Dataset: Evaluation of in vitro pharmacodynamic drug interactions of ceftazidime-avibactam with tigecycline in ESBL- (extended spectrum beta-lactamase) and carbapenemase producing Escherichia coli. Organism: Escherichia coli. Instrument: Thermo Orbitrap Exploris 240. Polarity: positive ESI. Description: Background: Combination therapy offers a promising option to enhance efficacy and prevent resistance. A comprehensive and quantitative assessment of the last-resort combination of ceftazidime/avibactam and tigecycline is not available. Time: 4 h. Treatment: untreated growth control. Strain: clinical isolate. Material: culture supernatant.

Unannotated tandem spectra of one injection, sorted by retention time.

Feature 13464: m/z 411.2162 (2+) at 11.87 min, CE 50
[86.0601, 18%] [127.0866, 100%] [143.0815, 10%] [155.0815, 29%] [170.0427, 7%] [171.0762, 16%] [228.4235, 12%] [312.1658, 7%] [411.2215, 11%] [480.2555, 6%] [554.3071, 10%] [650.3260, 6%] [667.3501, 72%] [668.3589, 7%]

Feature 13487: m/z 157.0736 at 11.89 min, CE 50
[83.0556, 2%] [83.0608, 6%] [84.0575, 2%] [84.0634, 12%] [93.0446, 2%] [94.0479, 8%] [95.0603, 3%] [96.0637, 9%] [110.0711, 24%] [111.0750, 100%]

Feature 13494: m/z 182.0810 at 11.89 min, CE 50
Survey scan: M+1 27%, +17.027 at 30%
[91.0543, 71%] [119.0494, 45%] [123.0442, 76%] [136.0757, 100%]

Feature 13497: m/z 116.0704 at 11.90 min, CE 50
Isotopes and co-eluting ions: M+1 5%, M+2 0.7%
[70.0650, 100%] [116.0704, 20%]

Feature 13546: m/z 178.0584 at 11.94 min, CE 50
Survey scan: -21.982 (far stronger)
[75.9613, 45%] [95.1318, 57%] [106.1346, 55%] [178.0603, 100%]

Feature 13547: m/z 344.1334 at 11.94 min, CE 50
[70.0651, 63%] [86.0964, 100%] [128.0583, 44%] [199.2335, 49%] [251.9820, 45%]

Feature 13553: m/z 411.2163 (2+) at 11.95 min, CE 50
[86.0599, 24%] [115.0866, 6%] [127.0864, 100%] [143.0818, 13%] [155.0812, 22%] [171.0765, 21%] [228.4082, 8%] [255.1453, 7%] [411.2217, 9%] [497.2847, 7%] [554.3046, 9%] [650.3273, 9%] [667.3517, 64%] [668.3544, 11%]

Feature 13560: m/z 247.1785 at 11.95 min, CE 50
[56.0494, 4%] [72.0807, 3%] [84.0806, 100%] [85.0839, 72%] [129.1021, 4%] [130.1058, 4%] [147.1127, 3%] [148.1166, 3%] [230.1582, 6%]

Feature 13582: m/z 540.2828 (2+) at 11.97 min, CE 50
[228.4133, 100%] [264.4493, 32%] [308.5630, 34%] [547.8259, 28%] [650.4385, 29%] [789.9979, 30%]

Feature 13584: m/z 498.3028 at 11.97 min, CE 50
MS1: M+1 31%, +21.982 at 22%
[63.8203, 28%] [70.0650, 59%] [94.6526, 27%] [130.4909, 28%] [137.7322, 22%] [228.3872, 47%] [228.4328, 100%] [228.4876, 34%] [265.5875, 22%] [384.0776, 26%]

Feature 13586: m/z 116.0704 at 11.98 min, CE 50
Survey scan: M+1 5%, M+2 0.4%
[70.0650, 100%] [116.0705, 21%]

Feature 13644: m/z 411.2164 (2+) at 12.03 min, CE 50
[86.0600, 27%] [127.0865, 100%] [143.0817, 15%] [155.0822, 24%] [171.0771, 19%] [215.1149, 7%] [228.4047, 21%] [228.4356, 9%] [255.1451, 7%] [497.2853, 8%] [554.3047, 9%] [650.3289, 9%] [667.3487, 75%] [668.3597, 15%]

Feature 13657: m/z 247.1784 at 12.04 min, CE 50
[56.0494, 4%] [72.0808, 2%] [84.0806, 100%] [85.0839, 71%] [129.1019, 4%] [130.1059, 4%] [147.1126, 2%] [148.1164, 3%] [230.1576, 5%]

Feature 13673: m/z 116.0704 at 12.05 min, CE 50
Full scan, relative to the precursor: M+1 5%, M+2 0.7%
[70.0650, 100%] [116.0705, 23%]

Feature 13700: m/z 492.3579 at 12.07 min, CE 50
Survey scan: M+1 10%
[54.0587, 58%] [70.0652, 89%] [72.0806, 100%] [84.0441, 62%] [84.0806, 68%] [130.0788, 60%] [209.2141, 48%]

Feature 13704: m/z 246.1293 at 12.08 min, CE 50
[56.0494, 3%] [84.0806, 100%] [129.1022, 5%] [130.0860, 2%] [147.1126, 4%] [229.1544, 4%]

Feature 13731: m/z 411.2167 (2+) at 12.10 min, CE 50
[94.6073, 8%] [101.2112, 7%] [127.0863, 65%] [155.0819, 14%] [171.0762, 16%] [178.4823, 8%] [228.4173, 100%] [232.7857, 7%] [667.3498, 38%]

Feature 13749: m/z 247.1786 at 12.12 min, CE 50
[56.0494, 5%] [70.0650, 4%] [72.0806, 3%] [84.0806, 100%] [85.0839, 74%] [129.1017, 3%] [130.1057, 3%] [147.1125, 2%] [148.1165, 2%] [230.1574, 5%]

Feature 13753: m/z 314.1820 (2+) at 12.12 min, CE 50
[70.0651, 32%] [82.4371, 13%] [84.0807, 20%] [86.0965, 34%] [139.0863, 27%] [140.4364, 11%] [142.2044, 12%] [167.0814, 19%] [209.0927, 20%] [227.0734, 11%] [228.4179, 100%] [294.0071, 11%] [402.2457, 25%] [512.2281, 11%]

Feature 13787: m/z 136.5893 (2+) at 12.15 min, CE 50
[60.0557, 10%] [70.0650, 100%] [71.0687, 3%] [91.0543, 8%] [92.9452, 3%] [116.0707, 8%] [119.0498, 3%] [130.0977, 3%] [158.0908, 3%] [175.1190, 17%] [217.5702, 3%] [228.4032, 12%] [228.4349, 8%] [237.2588, 3%]

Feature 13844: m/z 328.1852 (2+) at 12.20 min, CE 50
[70.0651, 100%] [72.0807, 45%] [76.6656, 11%] [84.0444, 38%] [95.0603, 14%] [112.0876, 14%] [197.1039, 11%] [209.0913, 20%] [228.4285, 13%] [250.1402, 14%] [328.1889, 15%] [351.1670, 12%] [388.2296, 22%] [464.2385, 17%]

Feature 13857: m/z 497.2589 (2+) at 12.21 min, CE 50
[127.0867, 12%] [152.1340, 10%] [228.4103, 100%] [451.3512, 11%] [453.2549, 14%] [645.7102, 12%] [656.8655, 13%]

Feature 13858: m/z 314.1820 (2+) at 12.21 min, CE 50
[70.0652, 30%] [71.8276, 12%] [84.0804, 19%] [86.0964, 29%] [124.0780, 12%] [139.0863, 19%] [167.0799, 18%] [197.1033, 24%] [228.4083, 100%] [333.0699, 14%] [402.2452, 20%] [557.8500, 15%]

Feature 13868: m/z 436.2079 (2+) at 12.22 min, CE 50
[127.0863, 88%] [154.0975, 14%] [155.0819, 39%] [220.1078, 21%] [228.4052, 79%] [228.4359, 33%] [238.1190, 19%] [245.0914, 14%] [255.1471, 14%] [312.1651, 16%] [513.2778, 30%] [570.2982, 100%] [653.3371, 44%] [717.3506, 17%]

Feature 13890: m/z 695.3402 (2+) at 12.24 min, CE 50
[171.0764, 31%] [187.1069, 34%] [187.8032, 18%] [197.1025, 38%] [228.4056, 100%] [228.4373, 44%] [229.5912, 17%] [454.2301, 35%] [827.1366, 20%] [908.4589, 19%] [936.4433, 23%]

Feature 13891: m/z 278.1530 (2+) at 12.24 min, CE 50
[61.0106, 21%] [70.0650, 21%] [72.0811, 11%] [84.0807, 100%] [104.0529, 35%] [110.0719, 13%] [129.1025, 20%] [130.0861, 20%] [139.0862, 10%] [147.1129, 18%] [167.0838, 12%] [175.1197, 15%] [228.4111, 18%] [231.5532, 10%]

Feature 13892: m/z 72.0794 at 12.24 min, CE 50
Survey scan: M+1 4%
[55.0541, 100%] [57.0572, 14%] [72.0807, 91%]

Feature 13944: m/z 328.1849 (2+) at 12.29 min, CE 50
[70.0650, 100%] [72.0807, 46%] [75.6550, 17%] [79.7215, 16%] [79.9175, 17%] [84.0447, 25%] [94.8188, 17%] [144.2466, 15%] [149.6416, 16%] [228.4004, 75%] [228.4328, 100%] [322.0641, 17%] [527.1324, 17%] [645.6979, 24%]

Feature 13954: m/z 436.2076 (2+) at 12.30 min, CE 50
[100.8503, 11%] [127.0865, 66%] [153.1018, 13%] [155.0821, 23%] [228.3946, 28%] [228.4247, 100%] [255.1458, 18%] [407.6979, 13%] [513.2786, 23%] [570.2982, 53%] [653.3335, 26%] [737.4944, 12%] [784.6481, 11%] [828.7550, 13%]

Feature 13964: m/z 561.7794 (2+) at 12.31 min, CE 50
[127.0866, 14%] [129.1020, 16%] [137.8795, 10%] [187.1072, 18%] [228.4176, 100%] [471.2671, 13%] [578.2825, 13%] [1117.5088, 12%]

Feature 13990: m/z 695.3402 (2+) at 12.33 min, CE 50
[155.0821, 47%] [171.0766, 61%] [187.1090, 100%] [197.1035, 94%] [214.1296, 48%] [228.4097, 53%] [357.1773, 24%] [454.2311, 58%] [513.2468, 33%] [669.3317, 37%] [908.4578, 45%] [936.4554, 75%] [1175.5785, 23%] [1203.5597, 35%]

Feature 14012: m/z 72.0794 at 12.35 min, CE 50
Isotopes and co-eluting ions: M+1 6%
[55.0541, 100%] [57.0572, 14%] [72.0807, 88%]

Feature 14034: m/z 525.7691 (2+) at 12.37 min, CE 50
[126.2682, 8%] [127.0869, 30%] [155.0808, 9%] [228.4178, 100%] [266.1495, 8%] [325.7980, 8%] [564.8156, 9%] [564.9330, 7%] [896.4523, 18%]

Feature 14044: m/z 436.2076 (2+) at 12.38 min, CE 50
[93.2976, 16%] [127.0868, 36%] [200.0228, 14%] [216.3047, 16%] [228.4179, 100%] [570.3042, 21%] [589.6971, 15%]

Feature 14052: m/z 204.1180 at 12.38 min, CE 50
[70.0652, 100%] [82.2471, 15%] [82.5345, 16%] [84.0806, 99%] [85.6965, 13%] [99.4279, 17%] [117.3394, 13%] [129.1021, 21%] [145.5107, 14%] [163.4793, 13%]

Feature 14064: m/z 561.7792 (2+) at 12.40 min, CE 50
[129.1025, 68%] [186.1561, 41%] [187.1080, 92%] [228.4227, 100%] [296.1696, 36%] [475.3833, 32%] [669.3344, 97%]

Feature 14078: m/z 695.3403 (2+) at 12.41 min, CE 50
[155.0820, 34%] [171.0769, 59%] [187.1077, 100%] [197.1041, 46%] [214.1312, 22%] [228.4140, 57%] [268.1307, 31%] [300.1206, 44%] [454.2305, 56%] [513.2428, 31%] [669.3400, 28%] [908.4650, 47%] [936.4577, 58%] [1203.5557, 33%]

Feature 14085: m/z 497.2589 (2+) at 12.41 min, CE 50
[138.1001, 23%] [152.0815, 25%] [154.2272, 21%] [157.7249, 21%] [166.5704, 23%] [228.4182, 100%] [228.4455, 23%] [301.1865, 21%] [803.2990, 22%]

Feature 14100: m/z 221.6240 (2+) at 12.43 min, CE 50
[50.9351, 8%] [60.1749, 8%] [68.0495, 9%] [70.0650, 15%] [73.9504, 8%] [81.6706, 10%] [84.0812, 12%] [86.0601, 31%] [106.3381, 11%] [110.0716, 25%] [175.1195, 12%] [181.7975, 9%] [228.4239, 100%] [334.6679, 9%]

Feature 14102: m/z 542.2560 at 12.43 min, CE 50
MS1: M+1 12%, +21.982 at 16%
[70.0652, 100%] [84.0809, 30%] [110.0716, 31%] [118.0487, 30%] [123.9960, 33%] [137.0710, 27%] [538.7515, 31%]

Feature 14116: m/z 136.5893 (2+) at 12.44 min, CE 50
[60.0555, 11%] [70.0650, 100%] [91.0543, 3%] [116.0706, 9%] [130.0977, 3%] [158.0921, 2%] [175.1187, 13%] [228.4056, 3%]

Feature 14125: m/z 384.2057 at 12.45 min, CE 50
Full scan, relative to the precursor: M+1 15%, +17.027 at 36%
[70.0651, 100%] [83.9034, 27%] [84.0812, 39%] [86.0601, 59%] [101.0717, 46%] [110.0713, 74%] [127.8650, 29%] [156.9338, 29%] [176.8298, 29%] [355.8394, 39%] [368.2464, 30%]

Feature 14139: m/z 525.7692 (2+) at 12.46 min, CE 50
[127.0868, 22%] [137.0126, 6%] [175.9501, 6%] [180.3135, 6%] [228.4173, 100%] [622.9813, 6%] [896.4647, 10%]

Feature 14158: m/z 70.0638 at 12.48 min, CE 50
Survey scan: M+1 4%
[43.0541, 1%] [68.0494, 1%] [70.0650, 100%]

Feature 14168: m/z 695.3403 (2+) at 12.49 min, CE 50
[171.0766, 25%] [173.0866, 15%] [187.1084, 41%] [197.1030, 18%] [228.4252, 100%] [454.2315, 22%] [600.1658, 17%] [936.4551, 36%]

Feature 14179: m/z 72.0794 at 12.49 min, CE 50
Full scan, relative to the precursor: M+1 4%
[55.0541, 100%] [57.0572, 15%] [72.0806, 94%]

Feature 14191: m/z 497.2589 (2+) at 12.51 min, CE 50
[129.1024, 13%] [145.0647, 11%] [162.7324, 10%] [171.0765, 17%] [228.4085, 100%] [228.4389, 22%] [272.8602, 10%] [457.6701, 10%] [608.5394, 10%] [892.0553, 10%]

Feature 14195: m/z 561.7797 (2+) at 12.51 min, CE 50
[127.6677, 40%] [211.0378, 45%] [228.4104, 100%] [295.0916, 40%] [327.1010, 42%] [333.6625, 47%] [811.4102, 57%]

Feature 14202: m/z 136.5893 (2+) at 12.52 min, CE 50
[60.0555, 12%] [70.0650, 100%] [71.0684, 3%] [116.0705, 8%] [130.0974, 3%] [136.5892, 3%] [158.0923, 2%] [175.1188, 14%] [228.4289, 2%]

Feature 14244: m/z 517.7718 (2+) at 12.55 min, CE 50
[112.0862, 13%] [127.0864, 15%] [129.1018, 12%] [206.6014, 8%] [226.1545, 12%] [228.4104, 100%] [231.2589, 9%] [268.1411, 10%] [286.5229, 9%] [383.8473, 9%] [566.2567, 11%] [706.3586, 12%] [763.3850, 11%] [791.3772, 12%]

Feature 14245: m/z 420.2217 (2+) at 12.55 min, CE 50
[139.3986, 15%] [189.1474, 17%] [203.1033, 17%] [214.1305, 16%] [228.4174, 100%] [609.3489, 33%] [637.3440, 18%]

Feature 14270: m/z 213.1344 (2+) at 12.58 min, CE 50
[56.0494, 4%] [60.0556, 8%] [69.0698, 4%] [70.0650, 23%] [72.0808, 3%] [83.0602, 19%] [86.0963, 30%] [93.0446, 13%] [110.0712, 100%] [116.0705, 7%] [156.1132, 4%] [158.0924, 4%] [175.1189, 21%] [288.2029, 13%]

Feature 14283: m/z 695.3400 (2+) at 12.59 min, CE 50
[166.6665, 23%] [198.8728, 26%] [223.7078, 21%] [228.3427, 29%] [228.3940, 100%] [228.4418, 86%] [228.4967, 26%] [387.8912, 24%] [461.8817, 24%] [892.8171, 26%]

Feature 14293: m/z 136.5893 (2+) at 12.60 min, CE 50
[51.1478, 4%] [58.7970, 4%] [60.0556, 11%] [70.0650, 100%] [91.0544, 15%] [94.8653, 4%] [116.0710, 7%] [119.0483, 6%] [175.1187, 19%] [228.4036, 19%] [228.4348, 11%]

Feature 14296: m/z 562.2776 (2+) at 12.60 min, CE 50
[127.0860, 25%] [141.1026, 13%] [155.0809, 11%] [209.8317, 10%] [228.4172, 100%] [242.1150, 12%] [349.2931, 13%] [568.3945, 10%] [811.3989, 26%]

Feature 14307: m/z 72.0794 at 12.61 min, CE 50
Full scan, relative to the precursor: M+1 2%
[55.0541, 100%] [57.0572, 14%] [72.0807, 90%]

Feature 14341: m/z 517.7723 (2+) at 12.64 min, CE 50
[115.0870, 19%] [127.0866, 37%] [129.1018, 42%] [147.1127, 21%] [228.4173, 100%] [244.1653, 20%] [268.1389, 18%] [301.1892, 20%] [308.1365, 26%] [325.1635, 18%] [517.7697, 26%] [566.2678, 27%] [706.3612, 29%] [791.3779, 39%]

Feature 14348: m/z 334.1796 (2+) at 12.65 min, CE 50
[82.2729, 9%] [84.0807, 18%] [86.0600, 24%] [99.7446, 9%] [104.1841, 10%] [116.0709, 13%] [127.0863, 80%] [141.1021, 12%] [155.0824, 15%] [171.0765, 19%] [228.4251, 100%] [513.2789, 33%] [626.2983, 9%]

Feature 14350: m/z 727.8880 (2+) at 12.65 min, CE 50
[171.0768, 15%] [191.0082, 7%] [205.8795, 6%] [228.4120, 100%] [319.8158, 7%] [326.2092, 6%] [669.3672, 10%] [727.8893, 44%] [732.8173, 7%] [1033.1669, 8%] [1243.1886, 8%]

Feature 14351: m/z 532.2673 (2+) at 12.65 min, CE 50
[127.0865, 17%] [143.0813, 9%] [228.4101, 100%] [361.7047, 9%] [489.1442, 9%] [554.3052, 14%] [625.3381, 15%] [722.3909, 18%] [779.4126, 15%]
